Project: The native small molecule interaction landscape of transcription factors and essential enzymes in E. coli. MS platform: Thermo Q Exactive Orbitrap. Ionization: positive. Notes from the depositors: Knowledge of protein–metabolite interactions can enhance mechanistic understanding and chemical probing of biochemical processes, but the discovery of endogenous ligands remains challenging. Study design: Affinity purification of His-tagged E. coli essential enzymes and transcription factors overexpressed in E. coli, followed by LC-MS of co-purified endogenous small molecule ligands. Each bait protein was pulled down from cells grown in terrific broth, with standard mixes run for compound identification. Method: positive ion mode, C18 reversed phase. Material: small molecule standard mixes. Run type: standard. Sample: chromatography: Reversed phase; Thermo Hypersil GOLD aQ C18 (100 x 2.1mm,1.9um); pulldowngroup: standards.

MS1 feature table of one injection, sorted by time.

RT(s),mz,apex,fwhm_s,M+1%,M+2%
171,181.987,2.6e4,10,-,-
171,326.874,2.6e4,8,-,-
171,408.825,2.5e4,9,-,-
172,413.036,1.3e5,14,-,-
172,240.150,7.7e4,5,-,-
172,564.360,7.4e4,4,-,-
172,231.032,4.7e4,17,-,-
172,257.011,3.8e4,13,-,-
172,318.918,2.8e4,8,-,-
172,284.267,2.5e4,9,-,-
173,272.855,2.5e5,124,-,-
173,592.319,1.9e5,6,29,-
173,251.128,1.0e5,7,-,-
173,403.070,8.1e4,6,-,-
173,329.069,7.1e4,18,-,-
173,342.917,6.1e4,68,-,-
173,232.155,5.9e4,7,-,-
173,229.144,5.1e4,4,-,-
173,219.186,5.0e4,20,-,-
173,308.904,4.6e4,17,-,-
173,345.064,3.9e4,11,-,-
173,249.904,3.0e4,12,-,-
173,251.037,3.0e4,8,-,-
173,228.947,3.0e4,18,-,-
173,179.000,2.4e4,6,-,-
174,413.267,4.5e4,21,-,-
174,283.063,2.9e4,5,-,-
174,373.059,2.9e4,7,-,-
174,220.884,2.4e4,6,-,-
175,311.167,4.9e4,68,-,-
175,380.829,3.4e4,14,-,-
176,608.386,5.9e4,4,-,-
176,270.860,4.0e4,18,-,-
176,200.952,3.3e4,13,-,-
177,364.835,3.4e5,88,-,-
177,392.900,3.2e5,5,-,-
177,314.856,2.9e5,107,-,-
177,262.984,2.7e5,6,-,-
177,235.018,2.5e5,5,-,-
177,324.983,2.5e5,5,-,-
177,178.979,2.3e5,5,-,-
177,244.974,2.2e5,5,-,-
177,236.985,1.8e5,8,-,-
177,251.000,1.8e5,5,-,-
177,235.006,1.7e5,5,-,-
177,317.069,1.7e5,5,-,-
177,237.110,1.6e5,9,-,-
177,233.030,1.5e5,5,-,-
177,263.014,1.5e5,5,-,-
177,253.029,1.4e5,5,-,-
177,295.928,1.4e5,105,-,-
177,169.026,1.4e5,4,-,-
177,232.989,1.4e5,5,-,-
177,239.086,1.3e5,6,-,-
177,259.027,1.3e5,18,-,-
177,636.345,1.3e5,6,-,-
177,352.954,1.3e5,5,-,-
177,376.927,1.2e5,5,-,-
177,366.970,1.2e5,5,-,-
177,285.043,1.1e5,22,-,-
177,331.048,1.0e5,5,-,-
177,253.065,1.0e5,4,-,-
177,267.045,9.3e4,4,-,-
177,362.839,8.2e4,89,-,-
177,215.128,6.9e4,11,-,-
177,192.995,6.0e4,9,-,-
177,277.000,5.0e4,8,-,-
177,279.891,4.1e4,19,-,-
177,243.032,3.8e4,11,-,-
177,293.935,3.4e4,13,-,-
177,294.931,3.4e4,13,-,-
178,453.344,2.3e5,5,-,-
178,343.048,5.2e4,24,-,-
178,288.913,5.0e4,47,-,-
178,272.917,4.4e4,68,-,-
178,302.820,4.1e4,21,-,-
178,241.144,3.3e4,5,-,-
179,317.060,1.9e5,4,-,-
179,321.092,1.9e5,4,-,-
179,183.081,1.7e5,5,-,-
179,328.003,1.5e5,4,-,-
179,227.071,1.5e5,5,-,-
179,165.070,1.5e5,5,-,-
179,359.025,1.3e5,9,-,-
179,323.034,1.1e5,5,-,-
179,291.008,1.0e5,4,-,-
179,309.018,1.0e5,5,-,-
179,193.065,8.6e4,4,-,-
179,347.022,7.9e4,5,-,-
179,167.070,6.4e4,12,-,-
179,369.022,5.0e4,4,-,-
179,431.146,4.3e4,33,-,-
179,268.860,3.9e4,20,-,-
180,323.000,3.2e5,4,-,-
180,301.038,1.1e5,8,-,-
180,680.371,8.5e4,5,-,-
180,255.062,8.3e4,4,-,-
180,308.233,7.9e4,6,-,-
181,354.921,3.2e5,4,-,-
181,300.959,3.0e5,5,-,-
